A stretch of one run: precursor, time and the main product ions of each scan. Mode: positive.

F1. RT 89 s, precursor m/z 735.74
mz	RelativeIntensity
385.3508	0.10
406.9667	0.08
413.3428	0.16
415.4613	0.11
450.1263	0.28
452.3957	0.17
478.3734	0.43
479.3254	0.41
480.3289	0.37
481.4854	0.11
495.1985	0.09
496.3349	0.14
506.3614	0.09
524.4431	0.10
551.5558	0.08
556.1135	0.09
589.5537	0.13
608.3468	0.11
610.2998	0.13
611.4545	0.16
637.5429	0.12
647.3585	0.11
648.6708	0.11
660.5836	0.10
661.2838	0.21
675.3816	1.00
676.3149	0.16
677.0420	0.14
678.0966	0.11
691.4357	0.59
692.7055	0.14
693.6664	0.17
702.6765	0.13
716.5042	0.25
717.4017	0.08
718.4845	0.09

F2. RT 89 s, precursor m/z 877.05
mz	RelativeIntensity
413.1887	0.03
441.3626	0.03
457.3718	0.03
524.2356	0.04
539.4796	0.02
540.4375	0.08
554.1703	0.02
555.4999	0.02
576.3249	0.07
577.3887	0.03
578.2605	0.04
590.4055	0.04
591.3156	0.06
592.3026	0.28
593.5200	0.02
618.3625	0.04
620.3690	0.05
669.6149	0.02
692.5069	0.11
728.4652	0.12
747.4761	0.04
750.3915	0.03
751.7722	0.03
787.5945	0.03
788.5729	0.20
789.6332	0.08
799.8262	0.03
801.5077	0.03
814.9308	0.06
816.3590	1.00
817.4653	0.13
818.3752	0.03
832.4174	0.12
833.4706	0.16
857.5656	0.08
858.5425	0.05

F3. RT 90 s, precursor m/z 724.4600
mz	RelativeIntensity
415.2427	0.05
441.2209	0.03
542.3726	0.04
577.5593	0.19
599.4956	1.00
600.5197	0.19
601.6162	0.04
625.6444	0.02
664.4947	0.19
665.4224	0.04
666.5626	0.31
681.4004	0.09

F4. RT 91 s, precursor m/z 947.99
mz	RelativeIntensity
303.0421	1.00
663.3881	0.12
683.6284	0.11
764.6287	0.09
778.4537	0.07
782.5087	0.15
783.5612	0.39
784.6178	0.35
785.5951	0.16
798.5140	0.13
799.5294	0.46
800.4945	0.46
801.4579	0.14
810.6364	0.11
812.6172	0.15
814.5475	0.14
820.6066	0.09
822.6272	0.08
828.5410	0.17
829.5725	0.07
830.5895	0.15
834.8450	0.14
835.6945	0.16
836.6544	0.18
859.4974	0.09
861.5046	0.09
872.5084	0.29
873.5258	0.11
874.5443	0.15
878.4320	0.12
879.4824	0.09
880.5073	0.09
887.4532	0.08
888.5216	0.22
889.4907	0.12
890.5085	0.07

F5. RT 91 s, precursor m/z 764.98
mz	RelativeIntensity
402.2998	0.05
403.3125	0.03
413.4629	0.02
414.3667	0.02
415.2386	0.07
416.2912	0.04
437.3066	0.06
441.3306	0.10
442.3585	0.13
443.6697	0.03
464.3884	0.03
478.5285	0.03
479.2865	0.11
480.3412	0.15
481.3686	0.08
482.2311	0.02
498.3302	0.04
506.4001	0.13
507.4022	0.29
508.3417	0.10
509.4330	0.03
618.6286	0.03
622.4904	0.26
639.8289	0.06
665.4821	0.02
720.4296	1.00
721.5219	0.20
745.5269	0.03

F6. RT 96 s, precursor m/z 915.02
mz	RelativeIntensity
630.1024	0.11
757.5927	0.10
768.5435	0.85
769.6686	0.12
772.4000	0.17
773.5610	0.21
782.5896	0.17
783.6731	0.08
786.5933	0.13
788.4786	0.11
797.5612	0.16
798.5554	0.25
799.5300	0.15
801.8610	0.11
802.6996	0.08
803.6794	0.12
825.4054	0.09
826.4923	0.30
827.4546	0.40
828.7305	0.38
829.5250	0.75
830.5515	0.20
837.6749	0.13
838.6699	0.09
839.6034	0.10
840.5808	0.33
841.9052	0.21
845.7410	0.16
846.5111	0.35
847.5126	0.18
854.6591	0.27
855.6431	0.70
856.5515	0.78
857.6101	1.00
868.3596	0.12
896.2655	0.11

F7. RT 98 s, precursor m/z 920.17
mz	RelativeIntensity
303.0105	0.11
481.2549	0.02
525.2841	0.03
547.1258	0.03
634.2736	0.06
636.3619	0.03
754.7526	0.02
755.7739	0.09
756.6475	0.21
764.4373	0.02
770.6478	0.02
771.6980	0.14
772.5250	0.23
782.6724	0.05
784.7386	0.04
798.4998	0.04
800.5698	0.07
802.5092	0.04
806.6289	0.11
807.6897	0.02
831.4795	1.00
832.4894	0.39
833.4818	0.20
834.5859	0.03
842.4915	0.04
844.4886	0.23
845.5735	0.05
850.5225	0.10
858.6537	0.10
859.5673	0.12
860.5477	0.25
861.5422	0.05

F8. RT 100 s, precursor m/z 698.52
mz	RelativeIntensity
441.2567	0.03
551.4812	0.16
552.5188	0.07
553.6210	0.03
573.4725	1.00
574.4885	0.36
575.5898	0.20
599.5975	0.02
635.7064	0.03
660.0688	0.02

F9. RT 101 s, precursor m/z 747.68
mz	RelativeIntensity
381.2127	0.03
386.2322	0.03
399.2225	0.04
425.3796	0.06
462.2590	0.13
463.3311	0.09
465.4244	0.03
480.5115	0.02
481.3112	0.03
490.3722	0.03
508.4014	0.03
509.3492	0.02
524.3209	0.07
601.4563	0.02
605.4609	0.02
622.4597	0.14
623.6174	0.06
687.3479	0.19
689.4980	0.03
703.5105	1.00
704.4841	0.06
728.7599	0.03

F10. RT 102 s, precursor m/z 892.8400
mz	RelativeIntensity
608.4124	0.03
708.6054	0.07
709.6652	0.13
728.5265	0.12
729.5676	0.04
744.5164	0.15
745.5745	0.06
746.5222	0.03
756.6071	0.04
757.6110	0.03
772.4440	0.04
773.4939	0.06
774.5850	0.03
775.6545	0.02
779.5760	0.04
780.5190	0.21
794.5271	0.03
803.5419	0.02
804.5336	0.13
805.5071	0.14
806.5519	0.08
807.6517	0.05
815.3250	0.09
816.5422	0.08
817.5118	0.08
818.5499	0.08
823.4692	0.17
824.6218	0.11
831.7273	0.22
832.8014	0.81
833.5905	1.00
834.4999	0.33
848.4779	0.03
849.5667	0.02
873.4481	0.02
874.4803	0.07

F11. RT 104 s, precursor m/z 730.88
mz	RelativeIntensity
524.3380	0.05
545.5411	0.04
546.5357	0.14
605.4730	0.04
631.6683	0.02
669.6113	0.13
670.4596	1.00
671.4874	0.03
686.2969	0.02

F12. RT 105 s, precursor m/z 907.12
mz	RelativeIntensity
622.3511	0.11
723.6015	0.11
744.6647	0.08
756.4646	0.10
757.5590	0.11
758.5598	0.24
759.5444	0.09
770.5417	0.08
772.4749	0.11
773.4414	0.13
778.5155	0.08
780.5817	0.17
794.6044	0.25
795.4788	0.09
796.6487	0.08
808.5417	0.15
809.5463	0.08
817.6979	0.08
818.5092	0.31
819.5127	0.78
820.5002	0.34
821.3822	0.17
822.3745	0.12
829.4896	0.15
830.5303	0.21
831.6774	0.35
832.5779	0.71
833.5535	0.22
837.5776	0.34
838.5756	0.40
839.5907	0.08
845.4185	0.14
846.4718	0.48
847.4374	0.81
848.4684	1.00
849.5634	0.27

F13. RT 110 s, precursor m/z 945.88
mz	RelativeIntensity
303.0622	0.33
663.3732	0.08
723.5508	0.10
739.3536	0.14
757.5807	0.07
781.9670	0.21
782.6326	0.81
783.5656	0.51
797.6885	0.38
798.5668	1.00
799.5526	0.46
808.5912	0.13
810.5770	0.13
812.6238	0.16
816.3350	0.10
818.6412	0.08
826.4735	0.15
827.9921	0.11
828.5974	0.28
829.5458	0.13
830.5282	0.08
832.5485	0.61
833.5681	0.35
834.6223	0.17
857.4958	0.07
859.6252	0.09
860.5999	0.08
870.1135	0.09
870.8607	0.08
872.4117	0.15
876.4375	0.33
877.6008	0.11
878.6332	0.18
886.5641	0.16
887.5096	0.11
888.5341	0.11

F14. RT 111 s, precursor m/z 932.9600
mz	RelativeIntensity
287.0098	1.00
288.1580	0.04
485.3214	0.07
627.4384	0.05
647.2924	0.05
725.4772	0.04
768.4950	0.09
769.6559	0.07
770.6218	0.10
782.6125	0.05
783.8295	0.08
784.6117	0.55
785.5988	0.23
786.5699	0.11
796.6208	0.06
798.7631	0.06
799.5978	0.06
804.5861	0.11
805.6953	0.06
806.6786	0.04
813.5968	0.04
819.7095	0.05
820.5922	0.12
821.6796	0.04
845.4454	0.14
846.7609	0.06
847.5839	0.15
856.4861	0.09
857.4366	0.13
858.5303	0.07
863.5994	0.06
864.4584	0.07
872.5463	0.10
873.5710	0.19
874.5398	0.20
875.6384	0.05

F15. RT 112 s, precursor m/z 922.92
mz	RelativeIntensity
303.1239	0.19
304.0803	0.04
305.0945	0.06
321.2173	0.06
481.3201	0.09
482.6789	0.04
527.3129	0.05
529.2561	0.08
543.2205	0.05
544.5877	0.05
590.2844	0.04
620.2471	0.04
636.5117	0.06
637.7163	0.11
638.5995	0.07
639.5793	0.11
641.5177	0.04
657.6743	0.07
666.4874	0.03
732.8542	0.04
768.5880	0.05
774.2703	0.12
800.5780	0.04
810.6906	0.04
833.9611	0.42
834.5829	1.00
835.4313	0.95
836.4457	0.17
837.8696	0.04
843.4353	0.03
853.0721	0.06
860.9225	0.04
862.5780	0.11
863.6354	0.09
871.5587	0.03
903.4827	0.07

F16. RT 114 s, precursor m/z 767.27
mz	RelativeIntensity
349.1373	0.09
463.3518	0.06
465.2636	0.11
467.2476	0.04
482.3564	0.06
484.6641	0.03
485.4768	0.06
486.5453	0.04
509.3192	0.06
510.2151	0.10
511.2710	0.11
538.4427	0.05
561.4882	0.04
582.9326	0.04
605.6577	0.06
613.1552	0.05
623.7343	0.04
625.6060	0.20
626.5571	0.04
641.9170	0.05
642.5337	0.14
643.5891	0.27
647.6826	0.04
679.5163	0.03
686.0959	0.05
692.5517	0.04
704.7692	0.04
707.4723	1.00
708.5880	0.14
709.6470	0.05
722.9017	0.17
723.5385	0.88
724.7765	0.11
725.4507	0.64
748.4825	0.11
749.6908	0.04

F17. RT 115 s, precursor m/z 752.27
mz	RelativeIntensity
423.3457	0.05
424.9307	0.03
429.6884	0.08
469.2323	0.06
473.6557	0.04
485.4911	0.03
495.3176	0.03
496.1836	0.17
497.3506	0.08
512.5936	0.03
569.4327	0.14
589.7173	0.04
605.0994	0.08
605.8276	0.09
606.6885	0.05
627.4940	1.00
628.5355	0.39
631.6345	0.07
633.2201	0.04
670.4420	0.08
671.0502	0.03
677.0958	0.02
683.9802	0.05
692.3254	0.26
693.3761	0.21
694.6899	0.03
697.5597	0.05
708.5167	0.04
709.4343	0.11
710.1317	0.05
713.3730	0.04
733.7803	0.11

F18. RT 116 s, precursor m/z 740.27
mz	RelativeIntensity
359.2558	0.03
405.3766	0.03
421.2068	0.03
435.0504	0.02
441.4312	0.03
455.0581	0.03
483.3057	0.05
485.4926	0.06
494.4102	0.02
556.4224	0.09
577.5461	0.04
598.3177	0.05
614.8783	0.09
615.5009	1.00
616.5308	0.26
617.2051	0.03
626.9832	0.02
639.4005	0.04
653.4232	0.05
679.6738	0.09
680.5357	0.38
681.5933	0.15
682.5954	0.04
695.2761	0.06
696.5150	0.10
697.5621	0.04
716.2659	0.02
721.3386	0.05

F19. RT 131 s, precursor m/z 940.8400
mz	RelativeIntensity
756.5187	0.38
757.5796	0.29
770.5178	0.27
771.6548	0.19
772.5236	0.51
778.6687	0.22
782.5775	0.24
783.6460	0.15
784.6610	0.22
792.5702	0.32
793.5881	0.16
794.5785	0.50
798.4646	0.55
799.5192	0.16
804.6052	0.16
808.6685	0.28
812.5271	0.64
813.5372	0.32
814.5800	0.29
822.4928	0.19
823.5826	0.31
824.5620	0.34
827.6125	0.33
828.5634	1.00
829.5636	0.33
852.5012	0.70
853.5310	0.60
854.6002	0.27
856.4670	0.32
866.5240	0.23
871.4474	0.32
872.5134	0.83
873.6205	0.24
880.6542	0.42
881.5640	0.50
882.5580	0.41

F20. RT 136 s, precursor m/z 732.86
mz	RelativeIntensity
303.0306	0.03
401.3917	0.03
447.1676	0.06
448.1392	0.11
453.2833	0.05
463.4019	0.12
465.1577	0.04
475.3153	0.08
478.5000	0.05
479.5767	0.03
491.3481	0.07
508.4789	0.03
518.4205	0.03
526.2883	0.03
548.4177	0.10
585.3249	0.04
586.4961	0.04
590.2075	0.04
606.5974	0.05
607.6330	0.20
632.0372	0.06
633.6512	0.25
646.1368	0.05
657.9468	0.04
660.1301	0.06
671.3071	0.25
672.4113	1.00
673.2980	0.11
673.9508	0.06
687.6720	0.04
688.5179	0.12
689.4369	0.15
700.3228	0.03
713.4567	0.09
714.6848	0.08
715.4795	0.06

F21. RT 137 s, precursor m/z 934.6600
mz	RelativeIntensity
751.6212	0.22
764.8075	0.22
770.4594	1.00
771.5142	0.31
772.6610	0.93
780.4747	0.33
782.5837	0.61
786.4529	0.74
787.4215	0.40
788.6392	0.60
796.6154	0.22
797.9054	0.33
798.6119	0.90
805.7928	0.42
806.6281	0.53
807.4705	0.29
808.5535	0.57
821.7141	0.49
822.6876	0.64
847.4451	0.64
848.5724	0.37
849.5955	0.60
850.6222	0.33
858.6848	0.26
860.8114	0.25
864.4855	0.24
865.4932	0.78
866.5341	1.00
867.4562	0.40
873.6824	0.31
874.7092	0.61
875.6188	0.50
876.5167	0.50
887.0188	0.27
887.8090	0.54
888.8293	0.28

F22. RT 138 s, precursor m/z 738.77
mz	RelativeIntensity
409.0840	0.09
416.0712	0.19
427.0151	0.12
438.7378	0.11
441.2156	0.04
444.4990	0.04
453.2634	0.05
454.2286	0.07
463.4834	0.08
479.3504	0.06
480.3292	0.19
481.2651	0.35
496.5409	0.06
497.1574	0.04
514.4854	0.04
554.4498	0.16
557.7465	0.04
569.0983	0.06
575.6727	0.17
577.6387	0.06
595.7765	0.07
597.2135	0.06
613.5721	1.00
614.7164	0.21
615.6577	0.73
662.3200	0.11
677.9805	0.17
678.6438	0.13
680.8883	0.14
692.9672	0.22
694.0674	0.11
694.6848	0.33
695.8916	0.08
707.4513	0.05
719.9170	0.07
720.9142	0.18

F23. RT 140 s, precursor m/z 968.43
mz	RelativeIntensity
756.6787	0.19
782.5593	0.72
783.5509	0.28
784.5101	0.19
796.5250	0.30
797.8915	0.53
798.5973	1.00
799.5131	0.60
800.5979	0.19
804.4275	0.83
805.5806	0.34
806.6141	0.21
812.5863	0.25
813.6305	0.23
820.5562	0.85
821.5259	0.53
822.5903	0.32
826.5760	0.32
840.6140	0.37
841.6146	0.27
842.5400	0.26
850.4781	0.22
852.4812	0.30
854.5287	0.19
855.5549	0.22
856.5054	0.79
879.5918	0.21
880.6038	0.18
894.4379	0.54
899.3906	0.21
900.4430	0.35
907.4749	0.19
908.5118	0.37
909.6086	0.62
910.5148	0.41
911.4781	0.19

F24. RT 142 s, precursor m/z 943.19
mz	RelativeIntensity
756.5556	0.41
757.5253	0.17
771.7545	0.24
772.5677	0.75
773.5608	0.43
778.5450	0.20
780.5580	0.34
794.5070	0.71
795.7930	0.44
796.6044	0.73
798.4202	0.50
799.5021	0.42
800.4758	0.45
810.5928	0.36
813.6306	0.27
814.4681	0.46
815.5513	0.30
816.4684	0.17
824.5344	0.28
825.5331	0.34
826.5165	0.51
829.4940	0.76
830.5319	1.00
831.5103	0.19
854.5532	0.27
855.4882	0.38
856.5338	0.17
857.6443	0.47
858.6184	0.28
867.5015	0.29
868.4935	0.51
873.4518	0.77
874.4910	0.74
882.5455	0.46
883.4482	0.70
884.4938	0.45

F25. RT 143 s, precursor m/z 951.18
mz	RelativeIntensity
303.0579	0.20
305.0681	0.13
723.5341	0.11
780.4969	0.19
781.7096	0.21
782.5317	1.00
783.5499	0.20
784.6135	0.12
788.6379	0.18
796.5227	0.16
798.6066	0.25
802.6901	0.19
804.4662	0.72
805.5518	0.14
808.5234	0.23
809.6085	0.12
810.4751	0.20
814.6082	0.17
818.5627	0.11
824.4943	0.24
830.4392	0.11
837.6501	0.16
838.6879	0.22
862.3751	0.15
863.5327	0.40
864.5553	0.18
865.4575	0.36
875.4906	0.13
876.5085	0.17
877.3805	0.14
882.5480	0.23
883.4139	0.11
890.6056	0.13
892.4442	0.23
893.6989	0.12
894.6156	0.33

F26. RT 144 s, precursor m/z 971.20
mz	RelativeIntensity
778.6144	0.25
782.4871	0.40
783.7053	0.25
784.6461	0.34
798.5275	0.47
799.5748	0.43
800.5640	0.73
801.5659	0.32
806.5533	0.52
807.5127	0.28
808.5247	1.00
822.6521	0.78
823.7832	0.74
824.5868	1.00
826.5234	0.22
828.5104	0.71
829.5089	0.25
836.5114	0.21
842.4647	0.28
843.4917	0.27
844.5066	0.52
853.5165	0.24
854.5233	0.26
857.4862	0.42
858.5729	0.56
885.4886	0.23
886.4764	0.33
894.5105	0.30
895.5406	0.30
896.4908	0.36
901.4709	0.37
902.4073	0.89
903.4635	0.51
910.5662	0.38
911.5597	0.52
912.5455	0.41

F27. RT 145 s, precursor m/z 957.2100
mz	RelativeIntensity
756.5573	0.11
772.5360	0.13
784.5277	0.13
786.5901	0.14
792.6405	0.12
794.5714	0.16
798.4696	0.15
808.5378	0.99
809.5754	0.55
810.5475	1.00
811.5466	0.28
812.5117	0.14
814.4883	0.20
820.5973	0.14
823.8722	0.13
824.6332	0.23
826.6722	0.13
827.7064	0.29
828.5287	0.51
829.5957	0.46
830.4869	0.51
831.4663	0.12
840.5325	0.21
841.5869	0.14
843.7366	0.15
844.5443	0.34
871.5846	0.17
872.4747	0.26
881.4720	0.12
882.4498	0.21
887.4761	0.30
888.5203	0.38
889.5244	0.12
896.3962	0.11
897.4528	0.26
898.4834	0.22

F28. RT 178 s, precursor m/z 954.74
mz	RelativeIntensity
698.6447	0.19
746.7730	0.36
762.0133	0.18
762.6475	0.67
763.6808	0.33
770.2771	0.21
776.6401	0.28
783.6984	0.19
784.8647	0.47
785.5994	0.24
790.6309	0.21
792.7012	0.22
800.7019	0.44
805.4695	0.26
806.4868	0.70
807.6361	0.39
808.6722	0.95
811.6755	0.25
826.5867	0.22
828.5181	0.27
840.7974	0.27
842.9125	0.23
866.6124	1.00
867.6714	0.57
869.3368	0.47
871.4783	0.27
878.6754	0.20
879.4177	0.39
880.5186	0.37
885.2888	0.21
886.0001	0.21
886.7493	0.28
895.7562	0.80
896.6989	0.29
909.2811	0.49
935.4226	0.57

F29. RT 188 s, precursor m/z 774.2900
mz	RelativeIntensity
589.3617	0.04
590.4489	0.04
649.5820	0.04
713.4968	1.00
714.4043	0.89
715.4377	0.28
729.4534	0.04
730.5316	0.03
731.5068	0.07

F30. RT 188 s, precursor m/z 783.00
mz	RelativeIntensity
577.6083	0.04
599.4502	0.31
600.6335	0.11
722.7467	0.15
723.5275	1.00
724.5154	0.36

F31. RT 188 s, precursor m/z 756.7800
mz	RelativeIntensity
551.5698	0.04
552.5396	0.02
572.6185	0.05
573.4913	0.21
574.5780	0.09
696.4044	0.14
697.5101	1.00
698.5033	0.26

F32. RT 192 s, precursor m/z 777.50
mz	RelativeIntensity
357.1276	0.03
441.3108	0.13
463.2352	0.04
465.2801	0.05
478.3614	0.03
479.3652	0.05
492.4017	0.06
494.3748	0.26
495.4052	0.03
496.5150	0.09
498.1710	0.05
506.3112	0.11
520.3427	0.33
521.7464	0.06
522.3787	0.56
589.9808	0.03
593.2626	0.07
618.3600	0.03
635.2438	0.04
635.8546	0.07
648.6766	0.03
650.7466	0.03
652.7392	0.45
653.7076	0.04
689.4233	0.03
703.3210	0.03
704.6227	0.03
709.8796	0.03
717.5106	0.69
718.5326	0.12
719.7983	0.04
732.2006	0.07
733.5085	1.00
735.3625	0.10
745.7926	0.06
758.4343	0.07

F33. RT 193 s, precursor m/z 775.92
mz	RelativeIntensity
414.3954	0.02
497.2236	0.02
584.7704	0.03
633.6710	0.03
649.8658	0.03
650.6626	0.21
651.6577	0.11
652.7568	0.12
673.1992	0.02
702.4965	0.02
714.4014	0.08
715.4340	1.00
716.4875	0.11
717.4042	0.04
731.4161	0.37
732.4739	0.06
733.4880	0.05
756.7197	0.03
757.6200	0.03

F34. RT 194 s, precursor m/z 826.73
mz	RelativeIntensity
522.2260	0.02
544.3057	0.06
569.5594	0.02
642.8326	0.03
643.6239	0.06
644.6951	0.04
756.9271	0.03
757.6072	0.32
758.5149	0.07
765.2970	0.05
766.4501	0.43
767.4630	1.00
768.4806	0.47
769.5011	0.03
782.4961	0.03
783.4850	0.05

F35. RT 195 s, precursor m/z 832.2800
mz	RelativeIntensity
546.2802	0.02
647.5311	0.14
648.5719	0.06
649.5811	0.40
756.4584	0.12
757.5605	0.05
762.7213	0.03
770.9321	0.09
771.5521	0.57
772.5127	0.39
773.4741	1.00
774.5327	0.02
787.3994	0.03

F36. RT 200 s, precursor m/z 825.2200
mz	RelativeIntensity
568.3855	0.06
640.6697	0.02
641.5164	0.08
755.8322	0.06
756.6570	0.24
763.7156	0.03
764.7092	0.34
765.4703	1.00
766.4065	0.13
780.7393	0.04
781.5594	0.06
782.5016	0.02

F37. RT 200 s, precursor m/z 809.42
mz	RelativeIntensity
552.3153	0.03
603.5841	0.03
625.5551	0.27
626.5660	0.13
627.5750	0.08
741.6096	0.04
749.4041	1.00
750.4379	0.37
751.4901	0.23
765.4352	0.03
767.5840	0.03

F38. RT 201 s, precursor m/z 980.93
mz	RelativeIntensity
696.6503	0.26
699.5622	0.22
773.5430	0.28
784.9797	0.27
788.6771	0.35
790.6445	0.61
791.6156	0.20
796.0958	0.29
797.2137	0.34
802.7131	0.19
809.9769	0.40
810.8971	0.53
811.8618	0.29
812.5907	1.00
813.6616	0.27
826.6069	0.43
827.7916	0.32
828.6244	0.35
829.4840	0.25
832.6036	0.76
833.5834	0.39
834.5358	0.78
853.3585	0.33
854.5704	0.21
868.4451	0.29
895.6155	0.23
897.5782	0.25
904.2150	0.21
905.4561	0.38
906.4402	0.60
907.5405	0.36
920.4034	0.23
921.4575	0.65
922.4646	0.99
923.3500	0.47
924.3219	0.20

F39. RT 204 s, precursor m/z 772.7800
mz	RelativeIntensity
589.4133	0.04
649.5666	0.02
712.6921	0.29
713.4658	1.00
714.4941	0.16
729.4597	0.05

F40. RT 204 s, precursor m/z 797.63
mz	RelativeIntensity
614.8905	0.02
615.6027	0.05
728.4535	0.03
737.4021	0.28
738.5790	0.17
739.4198	1.00
753.5148	0.04
754.4885	0.02
755.6361	0.03

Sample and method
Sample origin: Mus musculus
Instrument: LTQ FT
Study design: Mouse embryo tissue sections at embryonic day 12.5 or 15.5 were analysed by nanoDESI mass spectrometry with data-dependent MS/MS. Different embryonic regions (spinal cord, motor pool, limb, abdomen, trunk) and solvents were sampled, covering phospholipids and small metabolites.
Sample: material: trunk tissue section; time: embryonic day 12.5
Data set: mouse embryo tissue section nanoDESI data dependent collection
MassIVE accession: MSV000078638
